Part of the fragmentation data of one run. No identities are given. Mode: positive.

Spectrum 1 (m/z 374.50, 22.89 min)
149.023  100
355.069  91
358.248  83
267.000  70
356.073  37
357.279  35
319.261  34
280.260  33
363.303  32
359.290  30
369.351  30
73.047  28
347.298  28
333.286  26
81.070  26
371.102  26
343.270  25
357.068  25
370.338  23
95.086  23
281.051  23
123.116  23
109.100  23
360.247  22
345.281  21
361.311  21
281.242  21
268.995  20
322.277  20
263.237  20
321.278  20
161.133  20
268.001  20
365.284  19
359.254  18
361.253  18

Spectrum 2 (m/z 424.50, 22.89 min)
405.373  100
415.359  85
413.342  55
403.358  44
389.341  40
407.348  38
406.377  31
401.340  22
417.349  21
391.352  21
419.341  20
416.361  19
404.362  18
283.265  17
411.326  17
414.344  16
390.345  16
408.350  13
298.256  13
387.330  12
421.352  12
397.341  11
341.020  11
395.332  11
185.120  10
291.232  10
279.233  9
171.139  9
135.115  9
371.319  9
281.245  9
293.244  8
109.100  8
95.086  8
402.348  8
377.336  8

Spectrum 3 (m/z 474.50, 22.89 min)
433.370  100
415.360  83
469.392  44
434.376  43
459.384  30
416.364  29
391.360  24
441.374  24
451.381  21
467.382  20
457.368  19
431.361  19
470.392  17
439.360  16
405.373  15
463.362  15
450.366  14
449.363  14
461.386  14
432.361  13
417.371  13
465.374  13
397.348  13
413.345  11
251.201  11
460.387  11
443.382  11
468.390  10
452.376  10
435.379  10
442.377  9
458.375  9
471.397  9
429.354  9
464.362  8
367.356  8

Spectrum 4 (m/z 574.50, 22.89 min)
557.454  100
281.247  62
563.429  42
558.459  36
559.465  35
317.268  34
561.391  31
559.374  27
279.232  23
549.454  23
539.433  21
550.451  21
521.425  21
299.257  20
564.433  20
551.367  19
391.356  17
560.470  16
403.356  16
263.237  16
567.461  16
523.430  15
282.250  15
555.442  15
531.439  14
541.446  13
547.433  12
560.375  12
562.396  12
553.412  11
533.448  11
147.118  10
551.455  10
532.441  10
503.411  10
558.358  10

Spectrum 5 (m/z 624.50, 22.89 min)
605.414  100
575.464  100
615.453  83
613.424  67
610.182  60
593.471  60
607.436  53
557.451  49
609.450  40
576.467  40
616.452  38
279.232  38
617.468  36
611.183  33
606.422  32
603.428  30
355.070  28
573.452  24
611.437  22
608.436  21
614.437  21
617.346  21
435.343  20
610.502  20
589.456  19
591.457  18
594.482  17
612.187  15
558.462  15
618.473  14
295.225  14
571.457  14
555.438  14
577.470  14
619.474  14
403.355  13

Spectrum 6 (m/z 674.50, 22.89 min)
663.452  100
664.456  73
607.389  36
551.327  29
495.263  27
608.389  17
552.330  12
665.452  12
496.264  11
439.205  8
651.458  7
652.456  5
653.469  4
656.533  4
666.459  4
669.420  3
609.400  3
383.141  3
553.337  3
650.457  3
497.268  2
659.469  2
672.506  2
429.091  2
440.217  2
635.479  2
671.476  2

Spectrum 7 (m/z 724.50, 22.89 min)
663.441  100
701.409  72
664.455  60
702.420  56
708.496  49
281.045  39
721.497  37
429.087  35
503.109  35
551.320  35
504.109  32
665.484  28
607.380  27
716.541  25
709.523  25
703.468  25
467.368  25
700.588  25
468.377  24
701.539  23
608.398  23
685.445  21
356.078  20
341.020  19
722.515  18
721.529  18
714.543  18
707.509  18
453.349  17
495.254  17
718.598  16
713.528  14
703.222  14
691.526  14
686.445  14
371.100  13

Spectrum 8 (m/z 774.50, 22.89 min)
371.099  100
355.071  76
445.121  54
372.101  44
429.090  41
356.071  37
446.120  35
281.053  34
373.097  33
503.105  32
341.017  28
742.193  28
741.190  26
223.063  22
430.089  21
447.115  21
743.192  21
297.081  19
357.066  19
504.114  18
431.082  13
505.110  12
266.999  10
519.137  10
299.072  9
374.103  9
343.023  8
282.054  8
342.021  8
744.189  8
389.113  8
758.208  6
759.216  6
432.098  6
298.088  5
415.034  5

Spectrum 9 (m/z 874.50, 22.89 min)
854.235  100
872.639  69
852.239  68
855.586  59
871.624  53
851.239  41
371.103  29
853.235  23
851.504  23
856.634  18
872.693  12
856.555  12
855.534  12
851.267  12
355.066  11
373.099  8
817.211  6
157.121  5
133.085  2

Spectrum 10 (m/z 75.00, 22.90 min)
60.045  100
59.050  69
69.044  37
61.039  29
53.039  28
65.039  23
51.023  22
55.054  22
67.054  19
72.081  14
56.051  12
72.045  11
53.002  11
73.065  10
70.068  9
52.031  8
68.059  8
58.031  8
63.997  8
66.045  6
60.082  6
58.066  6
54.037  4
57.069  4
73.082  3
71.071  3
50.015  3
57.031  3
54.001  3

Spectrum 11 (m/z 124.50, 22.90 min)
122.095  100
73.064  88
108.079  73
93.056  69
65.038  68
59.049  59
109.009  55
77.039  55
107.071  41
67.048  38
106.065  35
114.091  33
121.086  31
120.079  31
79.053  30
109.075  29
72.080  28
78.034  26
55.054  26
92.049  25
91.053  23
100.075  20
80.049  20
103.054  19
60.044  19
121.026  17
81.069  16
66.045  16
53.037  15
94.065  14
117.088  13
110.013  13
58.065  13
69.069  13
115.054  12
74.062  12

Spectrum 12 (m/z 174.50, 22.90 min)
158.154  100
135.116  42
69.069  24
149.022  23
153.129  22
55.054  21
81.070  15
107.085  14
93.068  13
102.091  12
57.070  12
73.064  11
91.055  10
170.096  10
95.084  10
158.097  9
159.158  9
163.148  9
83.085  8
67.055  8
121.097  8
133.098  7
161.132  7
97.064  7
120.081  7
77.039  7
79.054  7
172.105  6
152.144  6
171.142  6
156.080  6
109.100  6
59.049  6
171.101  6
130.066  6
159.090  5

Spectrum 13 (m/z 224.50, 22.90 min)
149.022  100
67.053  89
81.069  83
205.158  75
93.068  69
135.117  62
95.084  61
163.147  55
107.083  45
79.053  41
207.171  41
133.099  40
121.099  40
137.131  40
161.130  37
189.163  37
119.083  37
55.053  31
163.111  30
131.083  29
145.099  28
69.068  28
149.132  28
123.115  28
147.116  28
220.180  27
105.069  27
149.093  27
207.032  25
181.120  23
109.100  23
177.127  22
91.053  21
203.142  20
195.136  19
215.176  19

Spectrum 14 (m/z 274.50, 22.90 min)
149.024  100
251.203  29
263.239  29
81.069  27
95.085  26
67.053  25
245.229  23
270.281  23
135.117  17
121.101  17
123.117  12
137.133  12
133.101  12
109.100  12
265.255  10
57.069  10
147.117  10
71.084  10
253.251  10
150.026  10
93.068  10
69.069  9
83.085  9
155.144  9
119.086  9
79.053  9
55.053  9
161.134  8
252.205  8
151.112  8
107.085  8
149.133  8
141.128  7
195.138  7
264.240  6
175.149  6

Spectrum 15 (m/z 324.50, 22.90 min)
281.250  100
282.253  43
263.237  26
312.364  25
321.279  21
95.085  20
81.069  19
283.261  19
319.276  18
168.173  17
264.242  16
279.236  16
121.101  15
246.228  15
198.150  14
307.257  14
123.116  14
57.070  13
147.117  13
109.100  13
277.221  13
119.085  13
133.098  12
245.231  12
71.086  12
151.108  12
309.245  12
265.255  12
135.116  11
299.260  11
295.235  11
97.100  11
311.227  11
237.188  10
107.084  10
315.250  10

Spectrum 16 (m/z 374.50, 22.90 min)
355.070  100
266.998  79
149.022  68
358.251  62
356.073  41
363.308  33
365.289  33
357.282  31
280.262  31
263.236  30
368.319  30
371.092  30
281.245  28
347.293  23
345.284  23
357.067  22
95.085  21
369.353  21
360.247  21
135.117  20
281.050  19
250.968  19
133.098  18
195.125  18
137.131  18
353.269  18
371.317  17
370.355  17
81.070  17
147.116  17
363.260  17
175.145  16
351.275  16
367.265  16
322.270  15
361.264  15

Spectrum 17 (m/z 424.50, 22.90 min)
405.373  100
415.358  88
413.342  56
403.357  50
407.340  44
389.342  39
406.379  36
419.351  27
391.354  23
416.363  23
401.344  22
417.346  22
411.322  20
404.360  19
283.265  18
387.329  17
397.346  17
414.339  16
171.130  16
298.256  15
421.347  15
341.016  14
408.355  13
395.330  13
420.341  12
133.102  11
293.245  10
402.348  10
377.338  9
390.346  9
281.248  8
422.350  8
95.085  8
385.323  8
418.348  8
81.069  8

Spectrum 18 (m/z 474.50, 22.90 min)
433.371  100
415.359  82
469.394  50
434.374  41
459.387  37
441.378  33
416.363  27
451.381  25
467.381  22
431.363  22
391.358  21
457.370  21
439.358  20
449.367  20
470.393  19
461.386  18
465.373  18
463.372  18
417.369  17
413.342  16
450.373  16
405.373  15
460.388  15
435.371  14
397.348  13
443.387  13
471.410  12
251.202  11
367.359  11
442.379  11
263.239  11
432.357  11
447.363  11
468.383  10
283.263  9
464.382  9

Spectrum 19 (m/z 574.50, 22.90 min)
557.456  100
563.428  43
558.459  41
559.473  35
561.405  27
281.246  24
555.439  20
559.371  19
558.359  19
551.371  18
564.431  18
279.232  17
550.453  15
549.449  15
562.392  15
560.380  15
403.356  15
317.267  14
539.441  14
565.431  14
560.466  13
571.435  12
567.456  11
553.420  10
299.257  10
391.354  10
339.252  10
521.425  9
555.351  9
551.454  9
523.430  8
147.117  8
541.454  8
556.444  8
165.125  8
517.455  7

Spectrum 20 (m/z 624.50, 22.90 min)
615.450  100
605.414  95
613.414  72
610.176  63
607.415  60
616.459  52
575.462  50
609.451  40
606.419  39
355.065  36
611.176  34
614.425  33
617.473  32
593.480  31
608.427  30
612.180  29
611.412  26
279.229  24
495.261  22
610.471  21
603.405  21
557.451  20
617.333  20
576.470  19
604.422  18
594.472  17
601.387  17
613.190  16
603.448  15
612.417  15
356.069  15
612.509  14
622.419  13
618.478  13
589.439  13
573.458  12

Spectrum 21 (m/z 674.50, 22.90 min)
663.454  100
664.458  54
607.394  38
551.329  36
495.267  31
665.463  18
608.396  18
496.272  12
651.454  11
552.332  8
439.201  8
653.487  4
652.455  4
609.405  4
659.476  3
610.403  3
666.476  3
650.468  3
429.095  3
661.485  2
667.426  2
383.144  2

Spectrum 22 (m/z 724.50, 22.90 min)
663.458  100
664.460  73
701.424  65
702.418  43
607.403  25
712.535  24
708.466  21
665.462  20
704.473  17
551.345  17
719.531  15
707.497  14
709.533  14
703.445  14
718.419  13
708.531  13
711.409  13
722.534  11
453.356  11
701.522  9
551.488  9
705.510  9
309.283  8
608.413  8
495.263  8
722.461  8
721.502  8
714.245  8
686.559  7
552.507  7
715.568  7
468.352  6
713.443  6
708.591  6
705.442  6

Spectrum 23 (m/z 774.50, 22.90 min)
371.105  100
355.074  69
445.125  59
429.091  49
372.103  46
281.052  42
741.197  35
503.110  33
356.074  31
341.019  30
373.101  29
446.124  28
297.086  21
504.108  20
742.196  19
223.065  18
357.069  18
431.083  17
430.090  17
447.124  15
743.194  15
519.139  13
389.114  11
282.054  10
505.107  9
267.001  9
520.143  9
342.022  8
744.196  8
283.054  7
448.117  7
343.019  6
758.235  5
359.065  5
766.673  5
358.076  5

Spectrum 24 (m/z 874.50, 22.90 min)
872.625  100
852.264  86
861.591  26
855.580  25
852.122  25
850.235  25
851.238  19
445.105  14
227.195  13
868.592  13
853.244  13
851.306  13
99.081  10
429.077  9
372.101  8
309.270  8
864.613  6
857.461  6
856.518  6
371.103  6
815.210  6
356.072  4
282.067  4
157.119  3

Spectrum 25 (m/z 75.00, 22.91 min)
60.043  100
70.064  32
69.043  27
53.037  23
59.047  22
61.040  13
51.022  12
72.081  12
55.052  11
65.039  10
58.063  9
58.028  7
72.044  6
53.002  5
73.062  5
50.015  5
52.027  4
68.052  4
56.050  4
57.052  3
63.997  3
67.053  3
54.039  3
60.079  2

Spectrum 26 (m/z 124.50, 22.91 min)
122.096  100
73.064  91
109.012  88
65.039  85
93.059  82
108.080  81
77.040  77
59.049  66
79.054  47
91.054  46
107.077  45
114.089  41
67.044  40
60.044  40
106.066  38
55.054  30
109.078  30
121.091  29
78.035  29
120.079  28
51.023  28
103.055  28
72.082  28
100.075  27
92.052  27
80.052  25
81.070  23
121.030  22
110.061  21
66.044  21
94.063  21
53.039  21
93.030  19
122.059  18
58.069  16
61.041  15

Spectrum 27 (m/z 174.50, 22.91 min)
158.154  100
135.115  34
69.070  21
149.022  21
153.128  20
55.055  18
93.067  16
91.055  16
102.092  14
107.085  14
170.098  13
57.071  12
81.070  11
73.066  11
67.055  11
79.054  10
158.099  10
172.102  10
159.155  10
130.065  9
121.101  9
95.087  8
163.125  8
109.103  7
83.087  7
115.054  7
151.108  7
97.065  7
77.039  7
117.058  6
59.050  6
169.084  6
152.144  6
111.118  6
164.149  6
149.120  6

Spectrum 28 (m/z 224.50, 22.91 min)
205.158  100
149.022  79
67.054  74
81.069  72
135.117  64
121.100  59
95.085  58
207.173  54
133.101  51
163.147  49
93.069  46
189.161  42
119.085  40
123.115  40
145.100  39
207.031  37
149.094  34
79.054  34
131.085  31
107.084  31
215.176  30
161.132  30
177.125  29
91.054  29
149.130  27
137.130  27
163.109  26
217.104  26
109.099  25
220.178  24
219.176  23
181.124  21
55.054  21
159.115  21
69.069  21
117.069  20

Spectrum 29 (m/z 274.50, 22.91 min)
149.025  100
251.202  25
81.070  24
67.055  22
95.086  21
270.281  20
263.239  17
121.102  16
245.227  13
135.118  13
123.117  11
109.102  10
93.070  9
150.028  9
69.071  9
57.070  9
83.086  8
137.133  8
119.086  8
133.102  8
205.086  7
71.086  7
79.055  7
55.055  7
107.086  7
97.102  7
147.118  6
161.133  6
271.283  6
149.135  6
151.112  5
265.254  5
163.112  5
155.144  5
195.140  5
175.151  5

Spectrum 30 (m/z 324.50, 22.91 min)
281.248  100
282.254  59
263.240  52
321.282  40
299.260  33
245.228  32
95.086  31
81.070  29
107.086  28
312.360  27
133.100  24
315.255  23
69.069  23
246.229  23
283.262  22
319.279  22
151.110  21
264.236  21
307.257  19
313.267  19
135.117  19
109.101  19
83.085  19
308.261  18
111.117  18
241.182  18
270.282  18
300.263  18
317.257  18
149.134  17
123.119  17
211.161  16
275.267  16
306.262  16
67.055  15
193.162  15

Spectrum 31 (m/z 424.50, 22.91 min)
405.373  100
415.357  85
413.343  61
403.358  58
389.342  43
406.375  40
407.341  38
417.356  23
411.325  22
401.342  22
341.019  21
419.351  21
391.354  19
414.347  18
283.264  17
397.345  16
404.359  16
279.236  15
416.360  15
298.256  14
293.250  12
395.333  12
387.323  11
81.071  11
171.138  10
402.346  10
95.087  10
281.246  9
421.333  9
412.327  9
135.117  8
109.102  8
299.257  8
307.266  8
373.332  8
390.339  8

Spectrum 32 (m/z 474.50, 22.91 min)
433.370  100
415.358  79
434.375  46
469.394  41
459.386  41
441.375  31
451.383  28
431.364  26
391.358  24
439.360  23
416.359  23
457.366  22
467.384  22
449.367  21
413.341  18
465.366  18
461.379  18
417.373  17
463.377  16
460.387  16
405.375  15
450.368  15
397.348  14
470.395  14
432.363  14
317.249  13
443.379  13
367.358  12
283.262  12
251.200  11
447.362  11
435.373  11
419.350  11
442.377  10
279.231  10
452.379  10

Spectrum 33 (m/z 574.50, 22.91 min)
557.456  100
281.249  96
317.269  52
563.426  48
558.464  43
549.452  38
559.374  31
559.470  31
561.407  30
279.232  30
539.432  29
391.357  29
523.431  27
282.251  25
299.258  24
521.426  24
263.238  23
403.356  22
550.454  22
555.431  22
531.444  21
564.434  19
567.461  19
503.406  17
533.452  17
541.448  16
557.354  15
535.414  15
565.444  15
558.368  14
551.461  14
318.273  13
251.200  13
562.401  13
147.117  12
245.225  12

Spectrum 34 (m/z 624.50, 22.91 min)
605.415  100
575.460  99
615.464  95
613.428  93
610.181  76
593.470  62
607.428  53
355.072  43
557.458  41
611.186  40
609.467  39
614.427  38
606.418  37
576.467  37
617.466  36
616.462  35
279.226  32
603.396  31
612.182  31
610.500  30
608.416  27
573.445  25
577.486  25
611.419  25
356.067  24
591.460  23
578.478  20
609.392  20
601.378  19
595.491  19
612.410  16
621.408  16
594.487  16
617.337  16
495.262  15
611.495  15

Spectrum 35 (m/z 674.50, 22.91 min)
663.454  100
664.459  47
607.391  36
495.267  32
551.332  27
608.393  20
665.456  17
552.326  14
496.273  10
651.465  7
439.208  7
652.451  5
666.455  4
553.331  4
671.519  3
551.481  3
609.400  3
497.276  3
658.461  3
658.385  2
440.200  2
669.430  2

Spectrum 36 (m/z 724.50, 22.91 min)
663.460  100
701.410  50
664.457  38
702.423  35
607.394  28
703.438  18
714.494  16
704.390  16
717.486  15
707.460  15
708.514  14
700.554  14
704.548  14
495.261  13
721.468  13
709.529  12
703.559  12
552.347  11
309.276  11
551.325  10
721.556  9
454.360  9
608.387  8
712.424  8
551.511  8
716.495  7
453.358  7
425.311  7
719.461  6
281.043  6
341.020  6
504.102  6
467.373  6
455.362  6
439.388  6
714.573  5

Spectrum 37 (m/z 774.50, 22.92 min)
371.102  100
355.069  77
445.122  52
372.101  51
281.050  44
429.089  42
741.196  31
503.109  31
341.016  28
446.113  26
356.070  25
742.203  25
373.098  24
447.120  23
357.066  22
430.092  20
504.111  17
743.195  16
505.104  16
431.085  15
223.062  14
297.081  13
342.018  12
519.141  12
389.113  9
282.052  8
725.162  8
520.129  8
374.104  7
448.124  7
758.232  7
744.206  6
283.053  6
375.104  6
343.010  6
506.104  6

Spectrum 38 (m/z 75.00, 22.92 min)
60.044  100
59.050  74
72.081  26
53.039  24
69.045  20
70.064  19
53.003  11
61.038  9
65.039  9
55.054  9
57.057  8
51.024  8
73.066  8
58.027  7
56.050  7
50.016  7
58.871  7
58.066  6
54.031  5
72.043  5
52.029  5
67.057  4
70.044  4
60.080  4

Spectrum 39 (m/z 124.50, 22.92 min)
73.064  100
122.096  88
65.039  74
77.039  67
108.079  66
59.049  59
109.011  57
93.059  53
91.054  42
107.073  38
78.037  34
109.078  34
79.054  30
121.084  30
80.049  28
60.044  28
81.069  27
106.067  25
120.082  25
114.088  25
100.075  23
118.063  19
55.054  18
92.049  18
121.032  17
72.080  17
51.024  17
69.070  17
103.056  16
53.039  15
115.055  15
58.029  13
122.061  12
116.063  11
93.035  11
67.055  11

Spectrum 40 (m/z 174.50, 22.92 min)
158.155  100
135.116  31
149.023  27
153.129  18
93.069  16
69.071  16
159.158  14
73.066  14
55.054  14
67.055  13
57.070  13
102.091  13
107.086  12
170.098  12
172.105  12
95.087  11
81.071  10
158.098  10
163.146  9
79.055  9
152.143  9
91.055  9
77.039  8
59.050  7
83.085  7
133.103  7
171.139  7
65.039  6
121.030  6
119.086  6
151.112  6
121.099  6
156.081  6
97.066  6
164.142  5
161.133  5

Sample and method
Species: Homo sapiens
Instrument: TripleTOF 5600+
Sample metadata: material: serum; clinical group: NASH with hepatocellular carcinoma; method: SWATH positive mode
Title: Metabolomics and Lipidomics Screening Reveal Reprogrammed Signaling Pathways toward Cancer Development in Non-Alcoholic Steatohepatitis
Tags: NASH, HCC, Cancer, Metabolomics
